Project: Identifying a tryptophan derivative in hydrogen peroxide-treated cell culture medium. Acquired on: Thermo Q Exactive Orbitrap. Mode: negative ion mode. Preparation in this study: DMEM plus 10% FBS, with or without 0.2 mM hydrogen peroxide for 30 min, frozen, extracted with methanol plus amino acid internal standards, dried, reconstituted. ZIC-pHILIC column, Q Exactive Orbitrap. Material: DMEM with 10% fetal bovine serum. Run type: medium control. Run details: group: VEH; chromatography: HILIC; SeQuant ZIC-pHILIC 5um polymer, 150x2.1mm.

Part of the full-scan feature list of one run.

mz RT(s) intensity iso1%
99.044 663 2.1e4 -
189.059 663 1.9e4 -
84.008 665 2.0e5 -
367.105 665 1.8e5 15
333.075 665 1.2e5 -
361.008 665 1.1e5 -
231.062 665 9.3e4 -
329.139 665 6.6e4 -
208.037 665 6.4e4 -
366.109 665 5.0e4 -
234.072 665 3.8e4 -
180.088 665 3.0e4 -
360.011 665 2.7e4 -
232.065 665 2.7e4 -
305.148 665 2.7e4 -
312.091 665 2.5e4 -
190.062 665 2.3e4 -
235.056 665 1.9e4 -
308.083 666 1.9e5 -
261.073 666 9.0e4 -
161.056 666 8.2e4 -
326.122 666 7.1e4 -
281.080 666 6.4e4 -
474.220 666 5.6e4 -
93.018 666 4.9e4 -
496.215 666 4.0e4 -
319.127 666 3.8e4 -
314.159 666 3.2e4 -
339.121 666 2.6e4 -
154.039 666 2.2e4 -
139.006 666 2.0e4 -
125.899 668 2.0e5 -
108.011 668 1.8e5 -
190.058 668 1.3e5 -
304.071 668 1.2e5 -
155.042 668 8.2e4 -
263.080 668 7.1e4 -
151.082 668 5.3e4 -
277.105 668 4.7e4 -
264.083 668 4.5e4 -
322.143 668 4.0e4 -
262.076 668 3.7e4 -
171.056 668 2.9e4 -
458.090 668 2.5e4 -
310.993 668 2.3e4 -
622.995 668 2.2e4 -
208.984 668 2.0e4 -
206.036 669 1.6e5 -
105.084 669 1.6e5 -
79.956 669 1.5e5 -
234.061 669 1.1e5 -
128.047 669 6.5e4 -
323.134 669 5.9e4 -
173.031 669 5.9e4 -
434.101 669 4.6e4 -
300.161 669 3.8e4 -
470.143 669 3.7e4 -
361.167 669 3.2e4 -
490.198 669 3.1e4 -
431.091 669 3.1e4 -
192.055 669 2.4e4 -
150.211 669 2.2e4 -
91.005 669 2.1e4 -
436.108 671 2.0e5 -
149.076 671 1.0e5 -
205.073 671 8.4e4 -
131.064 671 8.0e4 -
130.051 671 6.2e4 -
94.962 671 5.6e4 -
225.999 671 5.5e4 -
114.056 671 5.3e4 -
448.149 671 4.8e4 -
88.058 671 4.3e4 -
422.078 671 3.9e4 -
339.111 671 3.8e4 -
444.072 671 3.5e4 -
213.074 671 3.4e4 -
96.959 671 3.4e4 -
188.034 671 3.3e4 -
164.071 671 3.3e4 -
168.040 671 3.1e4 -
335.096 671 2.7e4 -
298.972 671 2.7e4 -
279.077 671 2.7e4 -
203.066 671 2.7e4 -
146.026 671 2.5e4 -
132.094 671 2.2e4 -
438.104 671 1.9e4 -
288.088 671 1.9e4 -
186.054 672 1.1e5 -
418.001 672 3.7e4 -
127.050 672 3.1e4 -
464.126 672 3.0e4 -
299.969 672 2.7e4 -
100.039 672 2.6e4 -
158.126 672 2.4e4 -
122.084 672 2.2e4 -
118.933 672 2.1e4 -
313.049 672 2.0e4 -
277.089 672 2.0e4 -
149.107 672 1.9e4 -
265.083 674 1.2e5 -
125.003 674 8.6e4 -
163.999 674 8.1e4 -
91.039 674 6.9e4 -
150.177 674 6.0e4 -
149.986 674 6.0e4 -
262.071 674 3.5e4 -
466.124 674 2.9e4 -
93.972 674 2.6e4 -
197.975 674 2.5e4 -
181.997 674 2.2e4 -
139.974 674 2.2e4 -
106.980 674 2.2e4 -
152.001 675 1.2e5 -
324.131 675 8.4e4 -
167.996 675 6.0e4 -
194.905 675 5.4e4 -
375.950 675 4.5e4 -
195.029 675 4.4e4 -
151.162 675 3.6e4 -
137.103 675 3.2e4 -
186.998 675 2.8e4 -
322.124 675 2.5e4 -
124.032 677 1.9e5 -
298.059 677 1.6e5 -
276.077 677 1.4e5 -
91.029 677 7.9e4 -
432.088 677 7.5e4 -
325.028 677 5.0e4 -
296.053 677 4.4e4 -
193.035 677 3.8e4 -
274.071 677 3.7e4 -
135.055 677 3.3e4 -
156.008 677 2.9e4 -
341.109 677 2.6e4 -
132.056 678 1.5e5 -
131.035 678 1.2e5 -
145.051 678 1.2e5 -
163.062 678 9.3e4 -
134.048 678 7.7e4 -
186.078 678 7.3e4 -
94.963 678 6.9e4 -
121.051 678 6.7e4 -
120.056 678 5.5e4 -
157.051 678 5.1e4 -
108.019 678 4.7e4 -
123.055 678 4.2e4 -
171.067 678 3.7e4 -
177.077 678 3.6e4 -
118.040 678 3.3e4 -
188.962 678 2.9e4 -
189.077 678 2.8e4 -
286.060 680 1.9e5 17
309.132 680 1.6e5 -
171.037 680 1.6e5 16
325.115 680 1.4e5 -
323.108 680 8.4e4 -
129.031 680 8.3e4 -
146.013 680 7.8e4 -
127.896 680 7.7e4 -
93.018 680 5.6e4 -
148.019 680 5.4e4 -
168.027 680 5.2e4 -
263.055 680 5.2e4 -
301.126 680 4.7e4 -
459.144 680 4.6e4 -
320.098 680 4.4e4 -
151.128 680 4.3e4 -
205.013 680 3.6e4 -
166.017 680 3.3e4 -
152.025 680 3.0e4 -
905.064 680 3.0e4 -
226.268 680 2.9e4 -
322.104 680 2.7e4 -
115.443 680 1.9e4 -
107.065 682 1.9e5 -
191.042 682 1.5e5 -
207.020 682 9.7e4 -
150.052 682 8.3e4 27
103.052 682 7.1e4 -
303.133 682 6.8e4 -
294.051 682 5.6e4 -
96.984 682 5.5e4 -
252.110 682 4.9e4 -
170.034 682 4.6e4 -
189.035 682 4.4e4 -
412.106 682 3.7e4 -
189.018 682 3.6e4 -
330.109 682 3.5e4 -
628.524 682 3.4e4 -
353.544 682 3.3e4 -
321.101 682 3.1e4 -
482.186 682 3.1e4 -
135.044 682 3.0e4 -
187.000 682 2.8e4 -
279.346 682 2.7e4 -
905.049 682 2.6e4 -
628.515 682 2.6e4 -
203.055 682 2.4e4 -
